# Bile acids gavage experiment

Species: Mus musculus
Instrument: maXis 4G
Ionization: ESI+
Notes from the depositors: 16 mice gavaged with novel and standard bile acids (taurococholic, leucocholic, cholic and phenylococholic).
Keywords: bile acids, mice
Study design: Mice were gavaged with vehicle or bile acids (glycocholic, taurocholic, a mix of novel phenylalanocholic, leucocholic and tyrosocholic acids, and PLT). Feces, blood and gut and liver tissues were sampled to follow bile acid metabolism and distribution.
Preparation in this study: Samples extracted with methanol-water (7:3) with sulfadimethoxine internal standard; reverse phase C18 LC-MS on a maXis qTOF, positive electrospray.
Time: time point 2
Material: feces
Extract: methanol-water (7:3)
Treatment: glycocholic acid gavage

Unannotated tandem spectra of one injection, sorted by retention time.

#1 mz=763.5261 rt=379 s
* [293.244,5]
* [357.281,4]
* [367.243,5]
* [391.243,29]
* [392.243,8]
* [393.260,100]
* [394.265,19]
* [395.278,4]

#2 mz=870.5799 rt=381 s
* [169.126,5]
* [198.062,7]
* [217.189,5]
* [244.101,7]
* [294.138,6]
* [306.276,16]
* [307.164,5]
* [317.257,5]
* [321.247,7]
* [337.271,45]
* [347.092,5]
* [357.282,14]
* [359.278,6]
* [375.306,6]
* [393.259,37]
* [413.192,5]
* [415.294,9]
* [434.184,6]
* [459.229,6]
* [460.279,16]
* [475.173,6]
* [478.291,100]
* [479.243,6]
* [479.293,30]
* [481.333,5]
* [488.330,5]
* [495.294,6]
* [496.298,6]
* [497.314,6]
* [499.333,22]
* [500.244,5]
* [500.274,9]
* [500.332,5]
* [572.706,5]
* [604.325,7]
* [648.289,5]

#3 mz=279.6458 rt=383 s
* [86.102,9]
* [95.091,4]
* [104.111,27]
* [107.090,3]
* [112.995,16]
* [125.003,17]
* [131.004,10]
* [136.934,8]
* [149.014,15]
* [154.944,8]
* [162.948,8]
* [163.020,4]
* [172.953,8]
* [180.958,6]
* [181.027,4]
* [184.074,100]
* [185.074,6]
* [190.964,18]
* [192.960,5]
* [198.968,13]
* [210.968,5]
* [216.978,32]
* [228.980,16]
* [240.103,6]
* [244.025,6]
* [246.992,4]
* [258.042,6]

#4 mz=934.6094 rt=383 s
* [104.111,14]
* [483.247,12]
* [520.336,3]
* [542.321,100]
* [543.324,28]
* [544.321,4]

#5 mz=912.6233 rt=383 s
* [104.111,16]
* [184.073,15]
* [483.249,8]
* [520.337,100]
* [521.339,27]
* [522.339,5]
* [542.324,23]
* [543.317,4]

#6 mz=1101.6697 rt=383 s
* [104.110,17]
* [520.338,100]
* [521.339,29]
* [522.347,9]
* [542.321,14]

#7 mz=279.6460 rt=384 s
* [79.061,3]
* [86.101,8]
* [95.089,7]
* [98.989,3]
* [104.111,33]
* [112.995,13]
* [125.004,11]
* [131.005,14]
* [136.933,5]
* [149.013,16]
* [154.944,5]
* [162.953,6]
* [163.018,9]
* [167.024,9]
* [172.954,5]
* [180.959,8]
* [181.026,6]
* [184.075,100]
* [185.078,8]
* [190.965,23]
* [192.961,6]
* [198.969,13]
* [210.972,4]
* [216.979,28]
* [217.980,3]
* [228.976,17]
* [240.097,3]
* [244.028,3]
* [246.989,3]
* [254.991,5]
* [258.041,4]

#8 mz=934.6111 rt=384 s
* [104.111,18]
* [191.071,4]
* [415.274,3]
* [459.340,4]
* [483.245,18]
* [487.290,3]
* [488.302,3]
* [520.331,6]
* [542.316,100]
* [543.324,39]
* [543.386,5]
* [544.324,4]
* [561.366,3]

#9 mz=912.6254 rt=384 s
* [104.114,6]
* [184.072,13]
* [192.064,4]
* [333.210,3]
* [415.281,3]
* [415.311,3]
* [437.194,6]
* [439.253,4]
* [483.255,7]
* [520.337,100]
* [521.345,36]
* [522.340,6]
* [539.252,5]
* [542.319,10]
* [543.335,3]
* [558.284,5]

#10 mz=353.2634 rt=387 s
* [81.078,8]
* [83.092,6]
* [93.076,13]
* [96.049,7]
* [105.074,7]
* [109.107,8]
* [117.077,9]
* [119.093,9]
* [120.093,7]
* [120.919,6]
* [121.103,21]
* [135.929,7]
* [141.098,5]
* [145.103,6]
* [151.113,9]
* [157.104,9]
* [167.064,5]
* [169.074,6]
* [174.994,6]
* [187.150,6]
* [199.142,7]
* [201.164,6]
* [207.072,6]
* [223.989,6]
* [224.108,6]
* [225.084,7]
* [235.120,5]
* [252.932,6]
* [253.162,6]
* [258.094,6]
* [259.118,10]
* [260.127,6]
* [276.094,6]
* [321.263,7]
* [351.192,6]
* [353.263,100]

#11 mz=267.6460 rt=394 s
* [86.104,4]
* [95.092,4]
* [98.991,3]
* [104.111,37]
* [112.994,9]
* [125.003,12]
* [131.006,12]
* [135.932,3]
* [136.933,12]
* [149.015,12]
* [154.944,4]
* [162.949,8]
* [163.013,4]
* [172.956,8]
* [180.960,8]
* [184.041,4]
* [184.075,100]
* [190.962,23]
* [192.962,5]
* [198.972,12]
* [216.980,29]
* [217.986,5]
* [228.983,12]
* [240.030,4]
* [246.991,5]

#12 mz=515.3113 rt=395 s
* [104.111,61]
* [146.985,7]
* [313.273,9]
* [459.247,100]
* [460.251,7]
* [478.322,7]
* [513.315,4]

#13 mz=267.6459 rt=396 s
* [86.103,10]
* [98.988,4]
* [104.111,75]
* [105.115,4]
* [112.994,13]
* [118.921,8]
* [119.040,4]
* [125.004,24]
* [130.949,4]
* [131.005,16]
* [136.929,11]
* [145.100,4]
* [149.016,15]
* [151.080,4]
* [151.119,4]
* [154.941,10]
* [162.950,11]
* [163.017,6]
* [169.933,4]
* [172.954,11]
* [180.951,7]
* [184.075,100]
* [185.077,18]
* [190.964,53]
* [192.959,4]
* [198.960,4]
* [203.069,4]
* [210.970,7]
* [216.982,68]
* [221.071,5]
* [228.980,25]
* [230.015,4]
* [245.072,4]
* [246.986,12]
* [251.146,4]
* [258.042,7]

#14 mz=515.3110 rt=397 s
* [86.101,3]
* [104.110,63]
* [105.116,3]
* [146.984,6]
* [161.103,3]
* [184.071,4]
* [313.273,9]
* [415.216,3]
* [431.245,3]
* [459.247,100]
* [460.256,4]
* [467.262,4]
* [513.298,10]

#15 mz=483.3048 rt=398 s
* [81.080,6]
* [98.982,6]
* [117.039,5]
* [121.104,6]
* [143.088,5]
* [149.137,7]
* [184.080,6]
* [185.130,7]
* [189.128,5]
* [206.160,6]
* [214.988,6]
* [225.106,8]
* [228.085,6]
* [243.092,5]
* [244.106,5]
* [257.016,5]
* [260.094,5]
* [263.102,5]
* [276.120,5]
* [277.172,6]
* [308.287,14]
* [326.185,6]
* [333.240,26]
* [335.194,7]
* [337.197,6]
* [344.080,5]
* [369.203,5]
* [437.263,8]
* [438.258,8]
* [447.246,6]
* [462.151,5]
* [465.294,6]
* [481.199,5]
* [481.285,16]
* [481.328,22]
* [483.304,100]

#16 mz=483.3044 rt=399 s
* [104.111,7]
* [109.103,6]
* [117.040,6]
* [131.005,10]
* [135.114,8]
* [157.070,7]
* [163.145,6]
* [174.033,6]
* [191.112,6]
* [192.030,6]
* [194.112,7]
* [201.168,10]
* [208.075,6]
* [215.068,7]
* [217.191,6]
* [221.152,7]
* [225.129,6]
* [231.007,6]
* [252.091,6]
* [270.998,7]
* [275.137,6]
* [281.134,7]
* [285.205,6]
* [308.304,7]
* [312.154,7]
* [333.241,18]
* [339.193,9]
* [344.177,6]
* [398.265,8]
* [408.248,6]
* [437.242,9]
* [437.275,12]
* [439.317,6]
* [480.174,6]
* [481.317,13]
* [483.306,100]

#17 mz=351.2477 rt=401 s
* [93.077,5]
* [95.017,7]
* [95.052,5]
* [97.072,7]
* [104.114,6]
* [107.088,7]
* [117.069,5]
* [123.080,6]
* [133.104,6]
* [134.042,6]
* [145.103,10]
* [149.100,10]
* [158.020,5]
* [161.961,6]
* [163.114,7]
* [179.074,5]
* [181.932,5]
* [185.093,5]
* [189.062,6]
* [190.966,6]
* [195.031,6]
* [201.079,6]
* [218.948,5]
* [219.077,5]
* [221.083,6]
* [233.057,5]
* [243.087,5]
* [247.084,6]
* [256.053,6]
* [257.100,6]
* [266.033,6]
* [267.129,6]
* [300.034,6]
* [311.195,11]
* [349.227,17]
* [351.248,100]

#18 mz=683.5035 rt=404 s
* [104.116,2]
* [119.084,1]
* [133.110,1]
* [168.067,1]
* [177.163,1]
* [180.035,1]
* [184.077,2]
* [193.097,1]
* [215.059,1]
* [220.948,1]
* [241.159,1]
* [255.126,1]
* [262.221,1]
* [263.144,1]
* [281.167,1]
* [298.242,1]
* [315.156,1]
* [336.200,1]
* [337.234,1]
* [351.174,1]
* [351.250,18]
* [352.253,4]
* [353.266,13]
* [354.270,2]
* [355.194,2]
* [383.192,1]
* [481.228,1]
* [483.333,1]
* [485.257,2]
* [494.274,1]
* [504.334,1]
* [522.364,1]
* [544.336,2]
* [636.853,1]
* [681.486,2]
* [683.506,100]

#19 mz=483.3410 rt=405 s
* [87.105,2]
* [98.989,3]
* [104.113,15]
* [105.111,2]
* [125.002,8]
* [126.024,3]
* [135.120,3]
* [155.012,3]
* [158.110,2]
* [181.028,8]
* [182.033,2]
* [184.074,34]
* [185.081,5]
* [193.122,2]
* [201.163,3]
* [228.976,2]
* [241.109,2]
* [247.064,2]
* [283.123,3]
* [300.993,2]
* [313.267,2]
* [314.274,3]
* [333.239,3]
* [339.210,2]
* [343.128,2]
* [349.138,2]
* [379.223,2]
* [425.220,2]
* [437.260,6]
* [438.266,3]
* [443.133,2]
* [480.346,3]
* [481.326,4]
* [481.360,5]
* [481.425,2]
* [483.343,100]

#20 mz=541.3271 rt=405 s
* [86.104,4]
* [104.112,52]
* [105.115,4]
* [146.984,4]
* [339.292,6]
* [483.247,6]
* [485.208,4]
* [485.262,100]
* [486.265,7]
* [504.338,4]
* [539.317,13]

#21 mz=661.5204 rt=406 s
* [95.091,6]
* [109.106,5]
* [121.102,4]
* [135.117,6]
* [155.112,3]
* [161.137,4]
* [187.135,4]
* [191.143,4]
* [223.171,4]
* [243.210,7]
* [261.222,17]
* [262.224,7]
* [279.231,100]
* [280.234,26]
* [281.242,4]
* [297.241,22]
* [298.244,5]
* [311.259,3]
* [329.269,5]

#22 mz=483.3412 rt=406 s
* [86.102,5]
* [98.990,3]
* [104.110,13]
* [105.114,4]
* [109.109,2]
* [121.107,2]
* [123.049,2]
* [123.118,2]
* [125.003,20]
* [149.099,3]
* [155.015,3]
* [166.067,2]
* [181.027,19]
* [182.031,2]
* [184.075,45]
* [185.075,7]
* [186.070,2]
* [188.048,2]
* [190.960,1]
* [199.116,1]
* [201.166,2]
* [240.097,8]
* [241.102,2]
* [275.018,2]
* [308.302,2]
* [313.269,4]
* [333.238,2]
* [353.203,2]
* [355.212,2]
* [396.273,1]
* [437.257,1]
* [480.339,6]
* [481.333,3]
* [483.341,100]

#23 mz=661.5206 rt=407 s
* [81.077,8]
* [95.090,8]
* [104.114,7]
* [109.106,13]
* [123.122,13]
* [137.137,8]
* [147.120,4]
* [161.136,16]
* [173.129,5]
* [175.152,6]
* [177.130,8]
* [179.150,6]
* [184.071,5]
* [191.147,6]
* [195.146,5]
* [201.169,7]
* [209.154,10]
* [243.210,9]
* [261.223,37]
* [262.228,13]
* [266.036,5]
* [273.186,5]
* [279.193,6]
* [279.232,100]
* [280.236,25]
* [297.241,28]
* [298.244,5]
* [329.279,7]
* [339.291,5]
* [341.205,9]
* [347.220,6]
* [351.248,7]
* [365.219,6]
* [490.377,5]
* [520.226,5]
* [543.256,6]

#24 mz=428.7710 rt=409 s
* [79.060,27]
* [99.044,24]
* [104.111,47]
* [124.126,24]
* [133.105,25]
* [145.100,32]
* [149.100,100]
* [159.080,36]
* [165.055,26]
* [165.125,27]
* [175.074,24]
* [175.115,24]
* [175.151,25]
* [177.011,27]
* [191.109,38]
* [217.198,24]
* [231.181,24]
* [233.053,27]
* [234.100,27]
* [246.985,25]
* [262.086,24]
* [272.071,26]
* [285.092,25]
* [289.682,35]
* [302.035,25]
* [335.183,66]
* [337.199,26]
* [340.298,29]
* [353.201,36]
* [362.710,25]
* [364.229,29]
* [376.089,29]
* [383.208,42]
* [411.298,31]
* [426.188,25]
* [426.398,45]

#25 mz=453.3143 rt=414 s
* [93.074,6]
* [105.073,5]
* [115.040,14]
* [123.049,4]
* [124.057,4]
* [134.062,4]
* [134.109,5]
* [137.064,13]
* [140.076,4]
* [155.013,5]
* [164.072,4]
* [176.984,4]
* [178.053,6]
* [179.109,5]
* [187.154,4]
* [209.161,4]
* [217.132,4]
* [223.027,4]
* [225.080,4]
* [241.052,4]
* [289.140,4]
* [289.286,4]
* [294.268,4]
* [296.013,4]
* [324.006,5]
* [334.181,5]
* [337.204,16]
* [351.188,5]
* [353.201,4]
* [355.223,11]
* [361.164,4]
* [415.283,6]
* [423.207,4]
* [430.133,5]
* [434.258,6]
* [453.315,100]

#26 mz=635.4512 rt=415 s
* [165.091,5]
* [337.204,67]
* [338.206,13]
* [339.211,6]
* [351.250,3]
* [355.212,100]
* [356.216,12]
* [633.384,3]

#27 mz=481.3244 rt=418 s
* [85.069,6]
* [86.101,5]
* [96.085,6]
* [104.111,7]
* [123.046,5]
* [134.106,6]
* [151.080,8]
* [163.151,5]
* [175.150,7]
* [180.073,6]
* [180.885,6]
* [181.031,5]
* [184.075,7]
* [187.038,54]
* [188.044,7]
* [192.119,6]
* [201.168,6]
* [209.143,5]
* [281.142,8]
* [289.166,5]
* [294.137,6]
* [310.136,8]
* [311.249,7]
* [315.226,8]
* [317.248,100]
* [318.250,14]
* [333.239,8]
* [337.198,5]
* [339.202,6]
* [378.852,6]
* [403.176,5]
* [407.209,6]
* [430.730,7]
* [441.769,5]
* [479.269,7]
* [481.324,46]

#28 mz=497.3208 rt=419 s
* [95.083,3]
* [98.991,3]
* [105.076,5]
* [107.090,4]
* [109.103,5]
* [151.085,3]
* [158.119,4]
* [163.012,3]
* [175.028,3]
* [175.154,3]
* [184.075,33]
* [185.088,7]
* [187.147,4]
* [189.159,4]
* [193.090,3]
* [204.105,3]
* [226.227,3]
* [227.162,3]
* [233.114,3]
* [237.112,5]
* [239.162,3]
* [242.020,3]
* [261.189,3]
* [263.076,3]
* [268.098,3]
* [275.127,3]
* [281.135,6]
* [301.072,3]
* [337.202,4]
* [398.181,3]
* [413.202,10]
* [431.210,4]
* [478.329,3]
* [483.143,3]
* [495.334,7]
* [497.319,100]

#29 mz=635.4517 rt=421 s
* [261.101,7]
* [337.203,23]
* [338.208,6]
* [339.190,3]
* [355.214,100]
* [356.215,16]
* [357.220,4]
* [373.225,10]

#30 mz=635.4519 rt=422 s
* [95.090,6]
* [99.074,6]
* [177.008,6]
* [200.189,4]
* [201.094,4]
* [207.108,5]
* [222.060,5]
* [235.089,4]
* [243.092,7]
* [255.129,5]
* [261.096,4]
* [276.021,5]
* [297.131,4]
* [305.160,5]
* [321.240,4]
* [334.165,5]
* [337.202,50]
* [338.216,8]
* [339.189,14]
* [349.238,7]
* [351.183,10]
* [352.188,5]
* [355.019,4]
* [355.212,100]
* [356.217,40]
* [357.212,13]
* [359.197,4]
* [361.654,6]
* [373.222,9]
* [429.833,5]
* [520.271,6]
* [533.334,4]
* [536.242,5]
* [536.316,4]
* [554.257,4]
* [577.372,4]

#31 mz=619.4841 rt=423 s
* [93.077,8]
* [109.070,8]
* [139.118,8]
* [148.005,16]
* [198.155,8]
* [209.078,7]
* [229.059,9]
* [243.064,8]
* [247.131,9]
* [259.135,9]
* [281.082,8]
* [287.181,8]
* [305.212,8]
* [318.212,19]
* [321.237,100]
* [322.244,29]
* [351.159,9]
* [355.213,13]
* [415.976,15]
* [417.337,8]
* [455.983,18]
* [467.238,9]
* [475.984,10]
* [477.991,8]
* [478.986,11]
* [484.280,8]
* [485.293,11]
* [502.244,15]
* [503.257,9]
* [509.199,10]
* [521.284,8]
* [528.191,8]
* [540.000,44]
* [544.283,8]
* [558.003,11]
* [617.405,8]

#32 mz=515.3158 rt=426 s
* [93.076,3]
* [97.070,3]
* [105.073,4]
* [127.040,3]
* [131.004,4]
* [139.075,3]
* [144.098,3]
* [150.137,3]
* [191.001,3]
* [191.024,4]
* [203.025,4]
* [203.059,6]
* [205.088,3]
* [215.190,3]
* [221.038,3]
* [242.944,3]
* [248.116,3]
* [251.029,3]
* [256.234,3]
* [260.074,4]
* [273.176,3]
* [382.222,3]
* [399.165,3]
* [413.194,5]
* [415.251,3]
* [421.206,3]
* [425.387,3]
* [448.243,3]
* [458.176,3]
* [470.134,3]
* [491.321,3]
* [512.290,3]
* [512.344,3]
* [513.317,3]
* [513.347,4]
* [515.314,100]

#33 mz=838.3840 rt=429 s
* [142.086,4]
* [162.058,4]
* [175.101,4]
* [215.132,3]
* [237.107,3]
* [238.069,3]
* [244.133,3]
* [245.149,3]
* [337.199,3]
* [339.302,3]
* [349.185,3]
* [368.951,3]
* [371.302,4]
* [413.230,3]
* [421.228,4]
* [428.318,3]
* [429.297,24]
* [430.300,4]
* [431.306,6]
* [447.315,3]
* [455.289,4]
* [484.007,4]
* [495.219,3]
* [511.349,3]
* [532.219,3]
* [611.743,3]
* [677.303,4]
* [762.383,3]
* [838.386,100]

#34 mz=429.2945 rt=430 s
* [95.088,4]
* [122.109,3]
* [135.059,3]
* [147.120,4]
* [163.139,4]
* [175.147,5]
* [184.073,3]
* [185.127,3]
* [203.029,3]
* [203.186,3]
* [209.139,3]
* [216.067,4]
* [226.114,3]
* [245.135,3]
* [250.163,3]
* [256.090,3]
* [275.174,4]
* [279.209,3]
* [304.196,3]
* [394.984,3]
* [429.293,100]

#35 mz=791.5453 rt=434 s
* [119.089,3]
* [137.062,5]
* [151.067,3]
* [184.076,4]
* [191.108,4]
* [197.112,3]
* [209.156,4]
* [244.055,3]
* [319.223,9]
* [332.041,3]
* [349.228,5]
* [357.268,4]
* [359.291,12]
* [381.262,5]
* [383.227,4]
* [385.197,3]
* [391.246,5]
* [412.254,4]
* [415.251,16]
* [416.252,5]
* [429.288,4]
* [433.263,15]
* [434.262,9]
* [437.217,4]
* [448.317,3]
* [451.270,100]
* [452.277,28]
* [453.280,3]
* [474.275,6]
* [782.744,3]
* [791.548,26]

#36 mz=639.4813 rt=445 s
* [321.207,6]
* [339.218,49]
* [340.222,11]
* [346.267,4]
* [357.229,100]
* [358.234,21]
* [359.230,4]
* [375.239,47]
* [376.243,10]
* [639.480,14]

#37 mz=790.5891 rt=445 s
* [173.027,3]
* [201.164,4]
* [317.243,3]
* [323.260,5]
* [345.235,3]
* [346.268,10]
* [395.221,6]
* [397.236,5]
* [399.227,4]
* [465.302,8]
* [466.302,14]
* [467.310,100]
* [468.316,42]
* [469.310,4]
* [471.282,3]
* [486.327,4]
* [489.279,3]
* [489.319,3]
* [491.273,3]

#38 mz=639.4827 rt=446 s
* [321.207,4]
* [339.219,53]
* [340.220,11]
* [341.208,3]
* [346.271,4]
* [357.229,100]
* [358.232,24]
* [359.235,4]
* [375.240,52]
* [376.244,13]
* [377.243,3]
* [639.484,13]

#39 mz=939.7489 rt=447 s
* [357.227,11]
* [375.241,7]
* [639.395,4]
* [639.486,100]
* [640.490,36]
* [641.491,7]

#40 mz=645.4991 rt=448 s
* [99.051,5]
* [115.035,5]
* [125.059,6]
* [147.050,5]
* [151.077,5]
* [171.052,5]
* [177.057,6]
* [187.071,6]
* [197.126,5]
* [203.126,7]
* [269.163,5]
* [287.145,5]
* [304.201,5]
* [319.225,10]
* [320.222,4]
* [321.131,5]
* [323.151,5]
* [325.209,6]
* [342.213,4]
* [344.212,7]
* [345.235,81]
* [346.271,100]
* [347.215,28]
* [347.271,25]
* [348.222,8]
* [349.233,6]
* [350.214,5]
* [357.236,7]
* [359.229,6]
* [361.222,6]
* [363.253,5]
* [365.226,5]
* [427.278,5]
* [457.147,5]
* [469.369,5]
* [609.484,5]
